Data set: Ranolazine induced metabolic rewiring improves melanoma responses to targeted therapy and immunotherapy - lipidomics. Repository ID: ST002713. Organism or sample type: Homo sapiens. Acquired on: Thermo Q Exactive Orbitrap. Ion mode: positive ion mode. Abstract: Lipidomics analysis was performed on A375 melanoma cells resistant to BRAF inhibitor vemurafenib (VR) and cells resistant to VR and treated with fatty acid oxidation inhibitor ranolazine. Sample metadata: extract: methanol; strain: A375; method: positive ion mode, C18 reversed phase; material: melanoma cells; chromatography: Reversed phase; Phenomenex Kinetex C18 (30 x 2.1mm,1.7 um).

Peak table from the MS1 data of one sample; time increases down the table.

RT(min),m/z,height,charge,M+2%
3.66,179.107,2.2e5,-,-
3.66,478.317,2.0e5,-,-
3.66,251.164,2.0e5,-,-
3.66,195.138,1.7e5,-,-
3.66,197.118,1.6e5,-,-
3.66,490.338,1.4e5,-,-
3.66,153.055,1.1e5,-,-
3.66,241.144,1.1e5,-,-
3.66,418.244,1.0e5,-,-
3.66,136.112,9.6e4,-,-
3.66,472.327,9.3e4,-,-
3.66,320.207,8.6e4,-,-
3.68,141.139,2.7e5,-,-
3.68,153.091,2.4e5,-,-
3.68,181.123,2.2e5,-,-
3.68,211.133,1.9e5,-,-
3.68,141.091,1.5e5,-,-
3.68,362.218,1.5e5,-,-
3.68,348.202,1.4e5,-,-
3.68,213.112,1.3e5,-,-
3.68,283.154,1.3e5,-,-
3.68,311.186,1.3e5,-,-
3.68,253.144,1.2e5,-,-
3.68,139.112,1.2e5,-,-
3.68,418.280,1.1e5,-,-
3.68,339.346,1.1e5,-,-
3.68,223.133,1.1e5,-,-
3.68,135.084,1.1e5,-,-
3.68,295.191,1.1e5,-,-
3.68,225.149,1.1e5,-,-
3.68,448.255,1.0e5,-,-
3.68,269.139,1.0e5,-,-
3.68,243.123,9.7e4,-,-
3.68,404.228,9.0e4,-,-
3.70,749.696,3.4e5,-,-
3.70,169.170,2.6e5,-,-
3.70,334.186,2.4e5,-,-
3.70,227.128,2.2e5,-,-
3.70,418.259,2.0e5,-,-
3.70,267.159,1.9e5,-,-
3.70,392.228,1.6e5,-,-
3.70,284.295,1.2e5,-,-
3.70,285.170,1.1e5,-,-
3.70,376.233,1.1e5,-,-
3.70,297.170,1.0e5,-,-
3.70,251.128,9.7e4,-,-
3.70,149.096,8.5e4,-,-
3.72,336.202,1.8e5,-,-
3.72,318.192,1.8e5,-,-
3.72,353.342,7.3e4,-,-
3.72,281.139,6.5e4,-,-
3.76,256.264,1.7e5,-,-
3.76,241.107,6.5e4,-,-
3.76,273.134,6.3e4,-,-
3.76,486.343,4.8e4,-,-
3.76,230.139,4.5e4,-,-
3.76,173.133,4.3e4,-,-
3.79,183.102,3.0e5,-,-
3.79,183.186,2.6e5,-,-
3.79,191.107,2.2e5,-,-
3.79,301.165,1.1e5,-,-
3.79,304.176,1.1e5,-,-
3.79,278.160,9.3e4,-,-
3.79,327.181,7.8e4,-,-
3.79,364.197,7.8e4,-,-
3.79,339.181,7.3e4,-,-
3.79,242.139,7.3e4,-,-
3.79,205.123,6.6e4,-,-
3.79,316.176,6.5e4,-,-
3.79,351.217,6.0e4,-,-
3.79,343.176,5.9e4,-,-
3.79,327.217,5.5e4,-,-
3.79,464.250,5.3e4,-,-
3.79,366.213,5.3e4,-,-
3.79,488.286,5.3e4,-,-
3.79,383.207,5.2e4,-,-
3.79,388.233,5.2e4,-,-
3.79,268.155,5.2e4,-,-
3.79,308.186,5.1e4,-,-
3.79,254.175,5.1e4,-,-
3.79,252.160,5.1e4,-,-
3.79,422.239,5.0e4,-,-
3.79,313.144,4.9e4,-,-
3.79,258.134,4.7e4,-,-
3.79,189.128,4.5e4,-,-
3.79,240.123,4.4e4,-,-
3.79,302.160,4.4e4,-,-
3.79,430.244,4.4e4,-,-
3.79,171.138,4.1e4,-,-
3.79,432.223,3.8e4,-,-
3.81,346.186,6.4e4,-,-
3.81,355.176,5.6e4,-,-
3.81,272.150,5.4e4,-,-
3.81,394.244,5.3e4,-,-
3.81,263.164,4.9e4,-,-
3.81,358.223,4.9e4,-,-
3.83,313.238,4.9e4,-,-
3.83,364.233,4.6e4,-,-
3.83,337.274,4.2e4,-,-
3.83,409.259,3.6e4,-,-
3.85,337.201,5.1e4,-,-
3.85,143.071,4.0e4,-,-
3.87,127.076,5.5e4,-,-
3.87,344.207,4.2e4,-,-
3.87,203.144,3.7e4,-,-
3.87,310.202,3.6e4,-,-
3.87,418.223,3.6e4,-,-
3.87,170.154,3.3e4,-,-
3.87,228.124,3.3e4,-,-
3.87,239.201,3.2e4,-,-
3.89,284.150,4.2e4,-,-
3.92,488.359,4.2e4,-,-
3.92,145.101,3.8e4,-,-
3.92,266.139,3.7e4,-,-
3.92,337.165,3.4e4,-,-
3.92,282.171,3.3e4,-,-
3.92,246.170,3.1e4,-,-
3.94,292.176,8.8e4,-,-
3.94,367.249,3.7e4,-,-
3.94,273.170,3.7e4,-,-
3.94,518.370,3.6e4,-,-
3.94,236.165,3.5e4,-,-
3.94,125.096,3.4e4,-,-
3.94,520.277,3.3e4,-,-
3.96,399.202,3.9e4,-,-
3.96,548.308,3.6e4,-,-
4.00,442.317,3.3e4,-,-
4.09,225.210,2.6e5,-,-
4.09,238.213,4.9e4,-,-
4.09,472.292,4.0e4,-,-
4.09,241.222,3.3e4,-,-
4.09,271.118,3.3e4,-,-
4.09,514.339,3.3e4,-,-
4.11,213.191,7.8e4,-,-
4.11,506.334,3.8e4,-,-
4.11,548.344,3.7e4,-,-
4.16,500.322,3.6e4,-,-
4.16,340.197,3.4e4,-,-
4.16,285.207,2.9e4,-,-
4.16,182.142,2.9e4,-,-
4.18,462.234,3.7e4,-,-
4.18,348.166,3.1e4,-,-
4.20,193.086,4.0e4,-,-
4.20,454.266,3.7e4,-,-
4.20,576.376,3.5e4,-,-
4.20,193.159,2.9e4,-,-
4.22,436.270,2.7e5,-,-
4.22,419.243,1.1e5,-,-
4.22,298.165,4.0e4,-,-
4.22,494.297,3.0e4,-,-
4.22,395.208,3.0e4,-,-
4.24,185.081,9.2e4,-,-
4.24,210.121,8.1e4,-,-
4.24,227.207,7.9e4,-,-
4.24,167.071,7.1e4,-,-
4.24,299.259,5.9e4,-,-
4.24,252.228,5.6e4,-,-
4.24,339.217,4.1e4,-,-
4.24,436.234,3.9e4,-,-
4.24,450.307,3.8e4,-,-
4.24,546.330,3.4e4,-,-
4.24,338.218,3.1e4,-,-
4.26,560.381,4.0e4,-,-
4.26,284.186,2.9e4,-,-
4.26,256.118,2.8e4,-,-
4.29,780.569,6.8e4,-,-
4.29,444.333,3.6e4,-,-
4.29,314.160,3.3e4,-,-
4.31,409.259,3.6e4,-,-
4.31,431.244,3.6e4,-,-
4.35,132.134,3.9e4,-,-
4.35,434.312,3.6e4,-,-
4.35,337.165,3.2e4,-,-
4.35,327.253,3.2e4,-,-
4.35,291.196,3.1e4,-,-
4.37,484.270,2.5e5,-,-
4.37,377.216,1.7e5,-,-
4.37,239.128,1.2e5,-,-
4.37,721.508,5.8e4,-,-
4.37,376.198,5.7e4,-,-
4.37,374.254,4.8e4,-,-
4.37,490.265,4.5e4,-,-
4.37,388.197,4.0e4,-,-
4.37,558.365,3.9e4,-,-
4.37,386.254,3.6e4,-,-
4.37,288.145,3.6e4,-,-
4.37,502.302,3.6e4,-,-
4.37,441.248,3.6e4,-,-
4.37,385.186,3.2e4,-,-
4.37,427.233,3.1e4,-,-
4.39,135.081,1.0e5,-,-
4.39,352.197,5.7e4,-,-
4.39,794.585,4.4e4,-,-
4.39,317.160,4.1e4,-,-
4.39,476.250,3.9e4,-,-
4.39,455.264,3.5e4,-,-
4.39,259.118,3.5e4,-,-
4.39,357.228,3.4e4,-,-
4.42,201.112,8.7e4,-,-
4.42,231.123,4.6e4,-,-
